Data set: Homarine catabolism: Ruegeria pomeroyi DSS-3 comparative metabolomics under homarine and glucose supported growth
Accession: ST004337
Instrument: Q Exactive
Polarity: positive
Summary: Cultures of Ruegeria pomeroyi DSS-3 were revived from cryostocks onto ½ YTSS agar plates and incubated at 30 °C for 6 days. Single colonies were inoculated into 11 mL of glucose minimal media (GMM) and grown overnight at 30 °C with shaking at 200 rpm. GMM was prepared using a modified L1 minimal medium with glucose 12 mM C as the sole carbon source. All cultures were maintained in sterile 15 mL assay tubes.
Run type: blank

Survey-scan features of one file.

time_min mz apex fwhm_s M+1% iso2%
23.79 182.0926 1.3e4 6 - -
23.81 140.0213 7.5e4 112 - -
23.81 251.9783 1.9e4 86 - -
23.81 150.0914 1.6e4 11 - -
23.81 191.1279 1.5e4 17 - -
23.81 227.2783 1.4e4 77 - -
23.81 112.9316 1.4e4 10 - -
23.81 293.9888 1.3e4 9 - -
23.81 143.1067 1.3e4 24 - -
23.82 122.5474 2.9e4 57 - -
23.82 61.0512 1.8e4 8 - -
23.82 129.1024 1.4e4 18 - -
23.84 125.0381 9.9e4 7 - -
23.84 453.9029 4.0e4 75 - -
23.84 141.0140 1.9e4 11 - -
23.84 128.1072 1.9e4 47 - -
23.84 154.0863 1.7e4 20 - -
23.84 250.0512 1.4e4 9 - -
23.84 413.8846 1.4e4 5 - -
23.86 343.8955 1.8e4 24 - -
23.86 216.1231 1.7e4 7 - -
23.87 169.0721 1.3e4 10 - -
23.89 111.0808 2.9e4 30 - -
23.89 61.0510 2.1e4 4 - -
23.89 91.0422 1.7e4 10 - -
23.89 123.0749 1.7e4 23 - -
23.89 238.8982 1.6e4 15 - -
23.90 102.0343 6.0e4 75 - -
23.90 196.0170 3.5e4 32 - -
23.90 135.1018 2.5e4 42 - -
23.90 274.8939 1.7e4 59 - -
23.90 127.0748 1.6e4 12 - -
23.90 100.0591 1.6e4 10 - -
23.90 293.0048 1.5e4 7 - -
23.90 156.1133 1.4e4 7 - -
23.92 131.9744 1.8e4 31 - -
23.92 304.2482 1.6e4 62 - -
23.92 260.0107 1.6e4 8 - -
23.92 89.0797 1.4e4 9 - -
23.93 125.0381 8.8e4 12 - -
23.93 158.0314 1.3e4 11 - -
23.95 187.9781 1.8e4 14 - -
23.95 142.0864 1.8e4 53 - -
23.95 260.9975 1.6e4 29 - -
23.95 185.1538 1.4e4 7 - -
23.95 126.0773 1.3e4 15 - -
23.97 212.9861 6.7e4 138 - -
23.97 98.9952 2.8e4 82 - -
23.97 155.9942 2.1e4 25 - -
23.97 61.0512 2.1e4 5 - -
23.97 113.0793 2.0e4 23 - -
23.97 115.0757 2.0e4 23 - -
23.97 186.9610 1.8e4 20 - -
23.97 284.9879 1.8e4 15 - -
23.97 240.9983 1.6e4 16 - -
23.98 124.0414 8.2e4 43 - -
23.98 109.0652 1.6e4 17 - -
23.98 202.1079 1.5e4 9 - -
23.98 189.9700 1.4e4 17 - -
23.98 164.1071 1.4e4 12 - -
23.98 134.0714 1.4e4 11 - -
24.00 123.0555 6.1e4 34 - -
24.00 234.1337 2.3e4 38 - -
24.00 60.0816 2.2e4 18 - -
24.00 135.0666 1.7e4 39 - -
24.00 199.1694 1.7e4 15 - -
24.00 188.9416 1.5e4 9 - -
24.01 167.0129 8.7e4 96 - -
24.01 135.0765 5.7e4 12 - -
24.01 241.1547 3.6e4 23 - -
24.01 259.1476 2.4e4 28 - -
24.01 315.9204 1.9e4 51 - -
24.01 86.0971 1.7e4 37 - -
24.01 176.9616 1.7e4 50 - -
24.01 328.9779 1.7e4 11 - -
24.03 219.9296 2.6e4 72 - -
24.03 171.0878 2.3e4 8 - -
24.03 124.0041 2.0e4 78 - -
24.03 108.0579 1.9e4 60 - -
24.03 279.1592 1.8e4 36 - -
24.03 193.1337 1.7e4 15 - -
24.03 73.0655 1.7e4 43 - -
24.03 393.9482 1.7e4 16 - -
24.05 216.0953 3.8e4 10 - -
24.05 172.1162 2.0e4 17 - -
24.05 263.9106 1.6e4 78 - -
24.05 70.0407 1.5e4 23 - -
24.06 90.0555 1.2e5 14 - -
24.06 159.0304 2.4e4 12 - -
24.06 154.9479 2.4e4 22 - -
24.06 102.0135 2.3e4 33 - -
24.06 239.0275 2.0e4 53 - -
24.08 300.9657 3.1e4 80 - -
24.08 101.0256 2.1e4 28 - -
24.08 255.9417 2.0e4 9 - -
24.08 208.0395 1.9e4 26 - -
24.08 112.0954 1.4e4 7 - -
24.09 165.0709 3.3e4 31 - -
24.09 400.8868 2.3e4 7 - -
24.09 161.9989 2.1e4 27 - -
